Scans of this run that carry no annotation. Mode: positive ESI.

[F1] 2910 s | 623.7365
strong (>30%): 615.1578
medium (5-30%): 229.8438 251.8788 273.8562 342.0797 363.9915 385.7457 407.9369 503.0679 504.0788 604.1398 605.6346 606.7054 612.9329 613.8423 616.1346
weak (<5%): 480.8736 593.2620

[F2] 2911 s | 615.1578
strong (>30%): 221.1368 229.8853 251.7899 363.6919 480.7794 502.9014
medium (5-30%): 133.1480 309.3817 319.8645 341.8427 361.8712 386.1247 407.8499 481.5857 494.5319 591.5346 593.1247 604.2578

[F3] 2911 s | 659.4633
strong (>30%): 524.9021 525.6243 650.2646 651.0113 651.6866
medium (5-30%): 221.2499 273.8254 295.8972 341.3604 355.7684 378.0450 385.3729 399.7462 422.0060 607.2861 628.9461 629.6728 642.2677

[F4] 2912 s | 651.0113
strong (>30%): 377.7861 525.0685 628.9266
medium (5-30%): 133.1386 243.2740 251.7348 265.1675 273.7877 283.3082 295.7386 309.3445 333.8301 355.8370 385.3782 516.3886 597.6309 607.0434 635.5804

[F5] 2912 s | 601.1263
strong (>30%): 327.7862 371.7265 502.8786 503.5474
medium (5-30%): 133.1628 177.1808 199.2412 221.2485 265.1196 273.7238 295.7444 305.9684 329.3403 349.8345 494.4439 549.5211 556.9697 579.1483

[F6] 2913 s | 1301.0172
strong (>30%): 1281.8534 1284.0046 1284.8912
medium (5-30%): 341.3668 441.3802 485.2775 529.3690 573.3612 661.4189 1283.0627
weak (<5%): 309.3384 353.3188 385.4295 397.3806 617.3463 705.4018 837.4100 1239.8611

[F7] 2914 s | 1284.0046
strong (>30%): 309.2844 353.2430 385.4068 397.4533 441.3389 485.3682 529.4760 573.4321 661.2987 705.4241 749.6192 793.7869 838.7342 887.8434 925.6973 1031.5923 1195.8566 1239.7999

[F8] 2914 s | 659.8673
strong (>30%): 524.9002 650.0569 650.9891 651.7320
medium (5-30%): 221.2028 355.9654 378.0225 385.3940 400.0388 525.6335 606.8967 607.7663 629.0016 629.7012 642.8371
weak (<5%): 341.3744 421.7823 597.9178

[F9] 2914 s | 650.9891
strong (>30%): 525.1142
medium (5-30%): 177.1292 207.8509 221.1191 229.7372 265.2325 309.2430 333.8266 354.7720 355.8721 376.9497 385.3227 516.3113 516.9118 526.0699 606.1277 628.8897 635.5033

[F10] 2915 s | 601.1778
strong (>30%): 327.7316 349.7214 502.8732 503.4991
medium (5-30%): 133.0498 177.2119 221.1867 229.7478 251.7143 265.2142 285.2755 305.8282 309.3344 329.1912 393.7277 494.3687 556.9368 578.8586

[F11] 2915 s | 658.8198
strong (>30%): 377.9967 524.8475 525.5643 650.1549 651.1100
medium (5-30%): 177.0681 221.2276 229.7993 251.7869 265.1495 273.7310 356.0930 385.3464 421.9496 516.3258 606.3511 629.1735 642.7153

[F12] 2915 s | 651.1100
strong (>30%): 524.9949
medium (5-30%): 221.1030 229.7748 251.7958 265.3097 273.7026 284.2764 353.3797 355.9312 377.6916 385.2925 516.6030 584.9302 605.6306 607.1097 628.1056 629.1652 635.4705

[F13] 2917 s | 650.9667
strong (>30%): 525.0305
medium (5-30%): 177.1943 221.0404 229.7826 265.2048 282.2484 317.8462 354.8945 355.8579 376.8172 377.7425 385.3366 516.5749 606.0219 607.1086 628.4572 629.2057 635.5536

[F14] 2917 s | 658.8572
strong (>30%): 525.0953 650.2484 651.0574
medium (5-30%): 177.1729 221.1596 229.7849 265.1946 295.7344 317.8739 341.3875 355.8098 378.0346 399.8120 422.0378 607.1740 629.2822 642.8937 651.6722

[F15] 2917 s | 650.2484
strong (>30%): 524.9144
medium (5-30%): 177.2075 207.8165 221.2685 229.8660 251.8215 295.7149 309.3739 340.7901 354.9526 355.9846 376.7605 420.6631 508.8167 516.5061 525.6423 606.1716 629.1315

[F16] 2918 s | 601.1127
strong (>30%): 502.9948
medium (5-30%): 177.1533 221.0957 243.1773 265.2924 285.2147 295.8970 305.8989 309.3297 327.7465 349.8372 353.1488 371.7584 459.8553 494.6025 504.0358 556.9678 579.0306

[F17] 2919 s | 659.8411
strong (>30%): 650.1949 651.0515
medium (5-30%): 251.7160 273.8617 355.9042 377.9497 524.9019 525.5754 607.3109 629.3236 651.6931
weak (<5%): 177.1680 221.2180 265.2700 385.3690 398.9924 399.9807 628.4800

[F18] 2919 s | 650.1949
strong (>30%): 524.8693 525.6158
medium (5-30%): 177.1317 221.2750 243.2856 251.7749 265.2415 273.7604 309.3073 355.0383 376.8904 377.8395 481.0657 516.3703 584.1918 606.3341 628.1500 629.0468

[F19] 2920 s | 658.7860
strong (>30%): 524.9178 650.2037 651.1938
medium (5-30%): 177.0879 221.2235 251.8055 265.1856 273.9274 309.2532 356.0443 376.9946 378.0284 398.9438 525.6417 605.9639 606.9460 628.9824 642.6863

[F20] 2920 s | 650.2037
strong (>30%): 525.0961
medium (5-30%): 177.2279 221.0666 295.8002 309.3666 317.7558 354.9183 376.9034 377.8929 385.4034 503.0724 516.2426 526.1937 607.5383 608.5086 628.3107 629.2358 635.3675

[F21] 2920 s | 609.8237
strong (>30%): 601.0031 601.6470
medium (5-30%): 273.9013 327.9001 349.9327 372.0091 503.1103 504.0806 557.1995 579.2579
weak (<5%): 221.1324 251.7856 285.3087 295.7349 329.1970 393.9451 591.4314 602.6376

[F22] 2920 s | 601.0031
strong (>30%): 503.0352
medium (5-30%): 133.1417 177.1996 207.7733 221.1489 265.2547 305.7745 327.7759 349.7534 350.3700 353.3061 371.9241 393.7544 494.3238 494.9866 547.8224 557.1895 579.1179

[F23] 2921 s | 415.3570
strong (>30%): 133.1526 177.1596 221.2296 309.2602 327.2421 371.3971
medium (5-30%): 175.1861 178.1185 265.1745 328.2935 353.3043 372.3547 397.3080
weak (<5%): 134.1238 222.1441 223.2404 239.2080 310.2848

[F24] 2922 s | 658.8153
strong (>30%): 525.0941 650.2216
medium (5-30%): 177.2039 229.8150 251.8024 265.1740 273.8984 355.0280 355.9272 383.4182 385.4161 399.8364 526.1385 606.8182 629.1475 641.9117 651.2331
weak (<5%): 628.2454

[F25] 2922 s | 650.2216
strong (>30%): 525.0995
medium (5-30%): 221.1660 251.7390 273.8386 309.2682 353.2628 355.0094 376.6889 398.9879 427.3530 442.9094 472.0464 489.4690 516.5219 526.0106 606.1868 628.2070 635.5690

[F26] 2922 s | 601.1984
strong (>30%): 251.8010 327.7709 502.8126 503.5359 579.2535
medium (5-30%): 133.1070 177.1261 207.7678 265.1160 273.6960 305.8953 309.2443 329.2625 349.8846 371.8615 393.7038 494.2827 557.2159

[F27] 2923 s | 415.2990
strong (>30%): 133.1055 177.1625 221.2126 327.2534 371.3300
medium (5-30%): 89.1116 134.1461 175.2202 265.1626 283.2411 309.3025 310.3492 353.3468 372.3923 397.3421
weak (<5%): 195.1631 223.1762 328.3581

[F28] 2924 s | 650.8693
strong (>30%): 221.2385 229.7698 251.7376 273.7734 524.8935 525.6340 606.1567
medium (5-30%): 133.1720 177.2148 265.1276 355.0156 376.9477 383.2968 398.6643 517.0349 606.9665 628.4238 635.4678

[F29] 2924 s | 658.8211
strong (>30%): 525.1131 650.0034 650.7394
medium (5-30%): 177.1167 221.1325 229.7395 251.7688 273.8947 354.8904 355.9891 376.9938 377.9965 398.9155 526.1838 605.9494 606.6970 628.8536 641.8085

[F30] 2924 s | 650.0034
strong (>30%): 221.2672 524.8500 525.5108 606.1794
medium (5-30%): 177.1964 207.7650 251.7295 265.1094 273.7725 309.3182 317.7188 353.3694 354.6565 376.7804 377.4451 383.3182 628.2505 629.0784

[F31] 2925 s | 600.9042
strong (>30%): 327.8322 503.0468
medium (5-30%): 177.2000 199.2089 229.7825 251.7472 265.2111 273.8663 295.8993 305.7536 329.2614 349.9742 371.9756 397.3248 494.5137 557.0108 557.6724 579.0699

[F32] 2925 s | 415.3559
strong (>30%): 133.1504 177.0908 221.2481 327.2299 371.3377
medium (5-30%): 175.1439 178.0719 239.1948 265.1572 283.3197 309.2314 328.3019 353.3385 372.3657 397.2067
weak (<5%): 219.1930 310.2683 398.3469

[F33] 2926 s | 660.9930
strong (>30%): 650.0126 650.7542
medium (5-30%): 525.1946 651.6919
weak (<5%): 177.0767 251.7877 273.8375 295.9062 339.3651 377.7054 525.9904 606.3416 628.3696 641.2576 652.6296

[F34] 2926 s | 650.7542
strong (>30%): 525.1660
medium (5-30%): 177.2257 221.1435 229.8384 265.2564 273.7773 295.6940 317.9246 339.3964 355.2151 376.7160 383.3036 517.0120 526.0203 605.7658 606.7385 628.3307 629.1718

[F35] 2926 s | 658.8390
strong (>30%): 650.1871
medium (5-30%): 177.1123 251.8536 273.8536 295.8068 377.0862 524.8913 525.6214 605.9633 606.8054 641.2631 651.2138
weak (<5%): 265.2545 317.7191 355.1183 383.2052 398.6680 628.0547

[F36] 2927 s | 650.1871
strong (>30%): 524.8813 606.1502
medium (5-30%): 177.1395 221.2106 265.1273 273.8930 353.3850 354.7830 377.0626 383.2286 397.3600 399.0445 481.0840 486.6905 516.4847 525.7991 628.0126 635.4537

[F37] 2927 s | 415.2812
strong (>30%): 89.0775 177.1524 221.1078 265.2844 309.2001 327.2809 371.3462
medium (5-30%): 131.1211 178.1890 195.2395 223.2797 239.2627 283.2964 310.3052 328.2843 353.3106 372.3736 397.2029

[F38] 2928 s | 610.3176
strong (>30%): 601.1952
medium (5-30%): 503.1220 602.1765
weak (<5%): 251.7614 273.7541 295.7764 327.7407 329.3819 349.7773 372.0036 393.9151 504.2213 557.2374 579.2490 591.7207

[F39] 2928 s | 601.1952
strong (>30%): 503.0094
medium (5-30%): 221.1362 229.8655 243.1531 305.8847 309.3172 317.9243 327.6876 328.3996 329.3801 349.8167 371.9650 393.8615 481.2835 494.5114 504.0637 557.0253 579.2466

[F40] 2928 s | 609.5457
strong (>30%): 503.1246 601.0027 601.6644
medium (5-30%): 273.8745 328.0023 350.0045 371.8856 393.8248 504.0903 557.2112 579.1939 592.3671 593.1528
weak (<5%): 177.1690 251.7278 306.0239 329.2794 591.3623

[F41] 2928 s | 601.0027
strong (>30%): 327.7580 503.0736
medium (5-30%): 133.1423 177.1705 221.1794 265.2374 273.6997 285.3408 295.7783 305.7285 317.7456 328.4009 329.3465 349.8456 353.4020 371.8649 557.1517 579.0611

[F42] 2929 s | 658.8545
strong (>30%): 650.1663
medium (5-30%): 221.2516 251.7464 273.8782 354.9773 377.0088 516.4040 524.9129 525.6008 606.1793 628.1998 651.2320
weak (<5%): 177.0898 399.0887 420.9706 471.6620 607.0876 641.7363

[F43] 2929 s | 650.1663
strong (>30%): 525.0378
medium (5-30%): 221.1639 251.7670 265.2409 273.7462 295.8534 309.1185 354.7496 376.8058 383.3892 420.8722 494.0161 503.0189 516.5056 606.1306 628.1415
weak (<5%): 277.2915 398.8257

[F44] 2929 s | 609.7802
strong (>30%): 601.2001
medium (5-30%): 502.8449 602.0554
weak (<5%): 177.2041 221.1679 229.8323 285.2844 295.7794 317.7496 327.8682 329.2707 349.7266 371.8878 393.8809 494.3754 557.1808 579.2204 591.5359

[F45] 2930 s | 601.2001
strong (>30%): 251.7543 327.8537 349.9408 502.8909 503.5759 557.2137
medium (5-30%): 133.1580 177.0468 265.2194 306.0337 309.2639 329.2231 371.7337 415.9326 459.1960 494.4608 578.9343 579.5347

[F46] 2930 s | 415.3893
strong (>30%): 133.1479 177.1364 221.1322 327.2991 371.2202
medium (5-30%): 89.0535 265.2317 283.1800 309.2047 328.3710 353.2502 372.3157 397.2446
weak (<5%): 175.1885 178.1892 222.2343 239.1463 310.2580

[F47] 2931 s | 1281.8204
strong (>30%): 397.2314 427.2289 441.2609 529.4135 557.6809 573.5825 575.6937 617.2092 661.5991 733.4831 735.5867 837.5158 881.4296 944.7532 1087.8801 1193.9465 1237.8745 1238.9845

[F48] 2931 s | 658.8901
strong (>30%): 524.8922 650.0570 650.7507
medium (5-30%): 177.1866 221.2553 265.2913 273.8040 295.7725 339.3719 376.9959 383.4482 398.8733 516.1771 525.6512 606.1509 628.3522 641.2562
weak (<5%): 355.6644

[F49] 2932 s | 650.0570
strong (>30%): 524.9886
medium (5-30%): 177.1851 199.2473 221.1879 230.2693 243.1521 251.8160 273.6968 339.2597 354.9100 377.0198 383.3945 398.7562 405.7583 471.9296 526.1601 606.1200 628.0845

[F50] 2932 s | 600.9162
strong (>30%): 327.8925 349.9365 502.8799 503.5417
medium (5-30%): 177.1601 243.1769 265.1359 273.7415 305.8787 309.2505 329.2398 353.3039 371.6532 397.2624 459.1354 494.2724 557.2202 579.0475

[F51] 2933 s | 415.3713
strong (>30%): 133.1004 177.2075 221.1156 327.3059 371.3014
medium (5-30%): 89.1137 134.1726 239.2998 265.2278 283.2554 309.2864 328.2569 353.2680 372.3219 397.2644
weak (<5%): 131.1521 178.1858 398.3499

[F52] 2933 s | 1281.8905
strong (>30%): 309.3434 383.1872 485.4288 529.3683 573.4401 591.6754 603.9476 617.2996 647.6665 661.4863 705.3972 735.7704 837.7590 1017.9355 1031.8788 1175.5645 1193.9492 1237.7167

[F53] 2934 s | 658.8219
strong (>30%): 525.2382 650.2256
medium (5-30%): 177.1873 221.2648 376.7957 605.9180 628.2160 651.1633
weak (<5%): 229.8794 251.7959 265.2322 317.8944 354.7177 383.4340 398.7646 606.7320 641.7059 649.5338

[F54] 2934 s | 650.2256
strong (>30%): 525.1262
medium (5-30%): 133.1391 199.2436 221.0623 229.8380 242.9632 251.8068 265.2321 282.2654 339.2736 339.9169 354.8577 376.7969 398.8953 450.0601 516.3741 606.1274 628.1158

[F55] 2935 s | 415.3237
strong (>30%): 133.1312 177.1094 221.1131 327.3141 371.3522
medium (5-30%): 89.0874 178.2043 239.1939 265.2633 283.2520 309.1693 328.2411 353.3752 372.3814 397.2292
weak (<5%): 222.2762 223.1814 398.2688

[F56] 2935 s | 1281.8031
strong (>30%): 309.1871 425.4029 427.5111 529.4300 603.4810 649.6039 661.6066 705.5191 749.6417 881.4239 955.7568 1018.7980 1061.8049 1106.0033 1149.7880 1193.8478 1194.7434 1237.5638

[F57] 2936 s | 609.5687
strong (>30%): 601.0504 601.7225
medium (5-30%): 273.8097 295.8432 349.9912 371.9892 394.0164 503.1299 557.2269 579.2200 591.5155 592.4160
weak (<5%): 177.1342 285.2883 327.7296 329.1521 504.1458 590.8522

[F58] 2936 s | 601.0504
strong (>30%): 502.9945
medium (5-30%): 133.1294 177.2220 221.2273 251.7390 265.2448 273.7171 285.2116 305.8568 309.2679 327.7070 329.3954 349.8141 371.6926 393.7556 494.5249 557.0020 578.9363

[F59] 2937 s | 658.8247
strong (>30%): 525.1531 650.0303 650.6832
medium (5-30%): 221.1969 229.7868 265.1922 273.8559 377.0345 383.3824 398.9579 421.0302 526.0751 606.2701 628.2850 629.2622 641.5805
weak (<5%): 177.1602 354.7054

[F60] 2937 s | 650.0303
strong (>30%): 524.8176 525.5756
medium (5-30%): 221.1847 251.7330 265.2407 273.8837 339.3130 355.0236 377.0435 383.2319 399.0404 420.9448 464.7337 471.8613 481.3291 516.3652 606.2298 628.1954

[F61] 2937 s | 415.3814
strong (>30%): 133.0626 177.1633 221.0712 327.2963 371.2829
medium (5-30%): 134.0844 178.1518 239.2144 265.2219 283.2465 309.2549 328.3634 353.2426 372.2365 397.2854
weak (<5%): 175.1651 222.1835 398.4121

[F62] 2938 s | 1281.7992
strong (>30%): 339.3540 353.1825 397.3632 441.3302 573.5297 575.5214 617.4212 707.8242 1031.7653 1061.9670 1149.8737 1194.1130 1237.6661
medium (5-30%): 529.4089 602.5804 661.3589 691.5190 1043.8856

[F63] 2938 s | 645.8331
strong (>30%): 637.1645
medium (5-30%): 251.8442 295.6958 342.0102 357.2721 364.0065 524.8667 525.4860 615.2258 628.7670 638.2814
weak (<5%): 177.1856 221.2716 229.8288 385.9589 407.8112 593.6422 627.7475

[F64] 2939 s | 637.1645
strong (>30%): 341.7339 363.7743 525.0612
medium (5-30%): 133.0927 177.2274 221.1846 229.8103 251.7456 265.1626 273.7505 309.3433 313.3826 319.9583 357.3828 385.9651 516.4453 593.2598 615.0850

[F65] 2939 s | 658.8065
strong (>30%): 525.1304 650.0118 650.6931
medium (5-30%): 177.1554 229.7945 251.7674 295.7142 339.3986 376.8685 383.4002 398.9591 420.8915 526.0897 606.2735 628.3156 641.2017
weak (<5%): 221.1510 309.2647

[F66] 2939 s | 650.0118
strong (>30%): 525.0406
medium (5-30%): 177.2042 199.2376 221.1808 229.7682 251.2353 251.8362 273.8021 339.3693 354.9467 377.0144 383.2211 398.7696 516.2347 583.9332 606.0592 608.3127 628.0997

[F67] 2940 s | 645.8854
strong (>30%): 525.1004 636.9510 637.6774
medium (5-30%): 177.1553 221.2236 251.8280 273.8352 295.9003 341.9554 357.2027 363.8947 385.9360 407.9676 526.1600 593.2584 628.2751
weak (<5%): 313.3641 615.6530

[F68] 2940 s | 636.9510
strong (>30%): 524.8621 593.1716
medium (5-30%): 133.1545 177.1625 251.7365 265.2875 273.8080 295.7595 309.0957 341.7135 357.2606 363.9737 385.8777 397.3407 449.6973 516.3069 525.5646 615.0367

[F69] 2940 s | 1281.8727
strong (>30%): 265.2288 309.2509 339.0783 353.3571 441.4374 469.2095 603.4174 661.5086 705.3282 749.5638 753.8188 793.5042 823.6907 881.5735 911.5854 1031.6703 1193.8397 1237.7253

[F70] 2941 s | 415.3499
strong (>30%): 133.0987 177.1835 221.2513 327.2281 371.3190
medium (5-30%): 89.0918 134.0545 175.0388 265.1503 283.3377 309.2516 328.3023 353.2307 372.3968 397.2428
weak (<5%): 178.2072 239.2326 310.3179

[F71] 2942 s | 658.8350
strong (>30%): 525.1156 650.2059
medium (5-30%): 295.8552 526.0692 606.2381 628.1914 651.2376
weak (<5%): 177.1443 221.1917 265.2578 273.7671 317.8202 376.6630 377.4521 398.8472 421.0668 516.1425 641.1542

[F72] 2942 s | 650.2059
strong (>30%): 525.0814
medium (5-30%): 177.1030 199.1913 221.2494 243.2981 273.7585 282.3421 317.9640 339.4030 376.7406 377.4154 399.0082 421.1735 516.4857 525.9589 606.1671 628.3535 635.6055

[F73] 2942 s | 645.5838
strong (>30%): 525.1353 637.0200 637.6451
medium (5-30%): 177.1249 221.2284 273.8102 295.8448 319.9499 341.8478 357.2674 363.9760 385.9383 407.9934 526.1668 593.2545 615.2111 627.2048 628.3928

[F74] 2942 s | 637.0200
strong (>30%): 273.7213 341.9300 524.9940
medium (5-30%): 221.1414 230.2420 243.2417 313.3286 317.7492 319.7502 353.2199 357.3561 363.8225 385.9506 408.1127 480.7184 516.2759 592.9745 615.1054

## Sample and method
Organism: Natrarchaeobius haloalkaliphilus
Instrument: LTQ XL
Run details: material: archaeal biomass lipid extract; setting: hypersaline lake isolate
Data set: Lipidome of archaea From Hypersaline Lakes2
